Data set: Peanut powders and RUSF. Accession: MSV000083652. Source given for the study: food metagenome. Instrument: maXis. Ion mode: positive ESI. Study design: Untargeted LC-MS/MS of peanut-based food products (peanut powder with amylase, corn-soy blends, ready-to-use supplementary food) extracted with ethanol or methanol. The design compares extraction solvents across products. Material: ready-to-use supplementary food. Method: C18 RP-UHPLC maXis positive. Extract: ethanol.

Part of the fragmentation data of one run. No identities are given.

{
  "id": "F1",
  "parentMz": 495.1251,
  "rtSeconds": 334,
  "mz": [495.1259, 493.0988, 465.0994, 293.0325],
  "i": [999, 30, 16, 19]
}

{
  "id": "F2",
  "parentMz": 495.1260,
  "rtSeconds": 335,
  "mz": [495.1250, 121.0629],
  "i": [999, 30]
}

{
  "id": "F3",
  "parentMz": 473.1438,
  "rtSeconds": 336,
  "mz": [473.1443, 430.1204, 429.1153, 386.0907, 385.0921, 359.0762, 342.0677, 341.0658, 193.0487, 149.0220],
  "i": [573, 289, 635, 152, 755, 171, 121, 586, 536, 999]
}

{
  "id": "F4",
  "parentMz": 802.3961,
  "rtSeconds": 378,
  "mz": [802.4025, 557.3038, 466.1339, 338.2775, 337.2742, 268.0533, 250.0481, 221.0414, 220.0366, 153.0713],
  "i": [55, 54, 74, 312, 999, 81, 93, 58, 319, 53]
}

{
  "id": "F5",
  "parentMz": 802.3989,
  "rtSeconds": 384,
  "mz": [604.3253, 586.3171, 557.3045, 556.3026, 538.2934, 338.2769, 337.2714, 220.0358, 152.0706, 140.0685],
  "i": [119, 163, 369, 999, 200, 146, 829, 106, 203, 102]
}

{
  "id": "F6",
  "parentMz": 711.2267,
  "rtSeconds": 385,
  "mz": [711.2269],
  "i": [999]
}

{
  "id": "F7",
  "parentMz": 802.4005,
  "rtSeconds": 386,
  "mz": [586.3096, 557.3077, 556.3032, 538.2875, 478.2964, 338.2766, 337.2717, 294.0696, 220.0364, 170.0767],
  "i": [198, 375, 849, 156, 122, 308, 999, 84, 155, 80]
}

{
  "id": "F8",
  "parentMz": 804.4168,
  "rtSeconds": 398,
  "mz": [559.3242, 558.3175, 430.1151, 340.2909, 339.2881, 294.0642, 250.0445, 221.0377, 220.0359, 154.0229],
  "i": [84, 118, 63, 239, 999, 39, 63, 48, 276, 43]
}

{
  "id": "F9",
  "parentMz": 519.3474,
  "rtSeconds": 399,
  "mz": [519.3502, 337.2727, 263.2367, 185.0748, 184.0715, 124.9981],
  "i": [341, 49, 35, 98, 999, 42]
}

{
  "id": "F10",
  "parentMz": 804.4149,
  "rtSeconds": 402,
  "mz": [804.4135, 588.3271, 559.3224, 558.3192, 540.3087, 340.2913, 339.2885, 188.0897, 152.0687, 140.0696],
  "i": [97, 159, 377, 986, 225, 206, 999, 117, 287, 94]
}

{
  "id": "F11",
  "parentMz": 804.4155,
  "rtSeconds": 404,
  "mz": [804.4199, 588.3287, 559.3223, 558.3192, 540.3086, 340.2911, 339.2886, 220.0357, 152.0689, 140.0694],
  "i": [94, 170, 243, 999, 161, 182, 942, 110, 172, 90]
}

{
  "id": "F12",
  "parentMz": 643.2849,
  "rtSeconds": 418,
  "mz": [643.2820, 465.2290, 464.2204, 463.2197, 339.2912, 287.9925, 286.9898, 216.9832, 214.9865, 203.0076],
  "i": [378, 42, 280, 999, 97, 94, 642, 41, 39, 40]
}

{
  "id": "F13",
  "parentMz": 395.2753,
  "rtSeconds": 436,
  "mz": [395.2759, 393.2130],
  "i": [999, 43]
}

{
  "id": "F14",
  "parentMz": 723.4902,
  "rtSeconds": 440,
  "mz": [723.4882, 226.9512],
  "i": [999, 32]
}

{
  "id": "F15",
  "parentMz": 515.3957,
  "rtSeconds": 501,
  "mz": [387.2419, 350.7576, 350.2570, 331.2142, 313.2019, 295.1934, 231.1410, 223.0493, 131.0000, 112.0266],
  "i": [426, 582, 999, 206, 418, 343, 759, 627, 232, 491]
}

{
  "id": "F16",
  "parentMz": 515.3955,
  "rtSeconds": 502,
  "mz": [387.2441, 350.7585, 350.2555, 331.2134, 313.2045, 295.1949, 231.1411, 223.0479, 130.9996, 112.0269],
  "i": [394, 380, 999, 301, 348, 504, 748, 358, 158, 386]
}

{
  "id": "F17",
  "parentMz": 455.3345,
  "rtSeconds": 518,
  "mz": [455.3345, 128.9536, 123.0440],
  "i": [999, 49, 47]
}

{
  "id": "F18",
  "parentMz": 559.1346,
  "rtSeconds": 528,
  "mz": [559.1291, 311.2902, 301.2091, 283.0463, 218.9196, 200.9485, 128.9549],
  "i": [999, 61, 252, 46, 45, 45, 65]
}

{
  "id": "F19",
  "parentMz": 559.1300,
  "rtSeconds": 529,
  "mz": [559.1294, 301.2083, 224.0615],
  "i": [999, 80, 30]
}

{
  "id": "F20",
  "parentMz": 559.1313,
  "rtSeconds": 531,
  "mz": [559.1312, 226.9474, 204.1406, 158.9585, 128.9544, 82.9435],
  "i": [999, 59, 32, 34, 47, 30]
}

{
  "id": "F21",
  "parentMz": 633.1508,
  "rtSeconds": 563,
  "mz": [633.1529, 357.0694, 356.0686, 355.0676, 311.2893, 285.0095, 226.9498, 223.0626, 184.8870, 184.0733],
  "i": [999, 78, 42, 45, 44, 29, 53, 44, 30, 36]
}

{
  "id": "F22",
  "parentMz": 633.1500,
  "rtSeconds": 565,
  "mz": [633.1514, 357.0703, 329.2412, 287.0049, 227.0396, 226.9495, 225.0427, 184.0736],
  "i": [999, 43, 50, 34, 36, 37, 46, 42]
}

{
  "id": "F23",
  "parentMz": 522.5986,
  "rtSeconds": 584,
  "mz": [522.5974, 482.2865, 481.2814, 323.1381, 252.8754, 184.8864, 128.9518],
  "i": [999, 219, 882, 38, 61, 78, 39]
}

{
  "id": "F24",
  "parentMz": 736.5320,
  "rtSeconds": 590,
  "mz": [736.5356, 575.4941, 409.1900, 226.9513, 200.9448],
  "i": [999, 23, 24, 54, 25]
}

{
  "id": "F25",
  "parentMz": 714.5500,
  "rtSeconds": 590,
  "mz": [535.4902, 534.4832, 518.4916, 517.4859, 516.4773, 280.2609, 272.2569, 263.2555, 262.2529, 250.2502],
  "i": [127, 126, 91, 133, 344, 93, 102, 178, 999, 100]
}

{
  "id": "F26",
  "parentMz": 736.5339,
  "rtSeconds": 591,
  "mz": [736.5351, 733.5507, 575.5242, 226.9474, 184.0710],
  "i": [999, 33, 23, 33, 21]
}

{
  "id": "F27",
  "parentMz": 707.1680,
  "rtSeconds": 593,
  "mz": [707.1677, 705.5271, 342.7694, 242.8452, 226.9514, 200.9501, 184.8875, 184.0715],
  "i": [999, 81, 35, 43, 32, 87, 36, 299]
}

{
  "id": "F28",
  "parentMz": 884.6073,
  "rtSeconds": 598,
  "mz": [884.6094, 226.9509, 218.9176, 216.9253, 164.0824],
  "i": [999, 48, 56, 49, 46]
}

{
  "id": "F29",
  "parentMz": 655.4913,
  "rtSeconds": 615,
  "mz": [655.4916, 653.4766, 653.4122, 375.2527, 337.2715, 319.2219, 226.9484, 184.8867, 158.9755, 119.0835],
  "i": [999, 33, 28, 59, 37, 44, 25, 43, 26, 49]
}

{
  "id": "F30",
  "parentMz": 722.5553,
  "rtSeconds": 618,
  "mz": [722.5545, 685.4410, 655.4910, 226.9514, 218.9154, 216.9216, 184.8849],
  "i": [999, 82, 37, 32, 26, 51, 33]
}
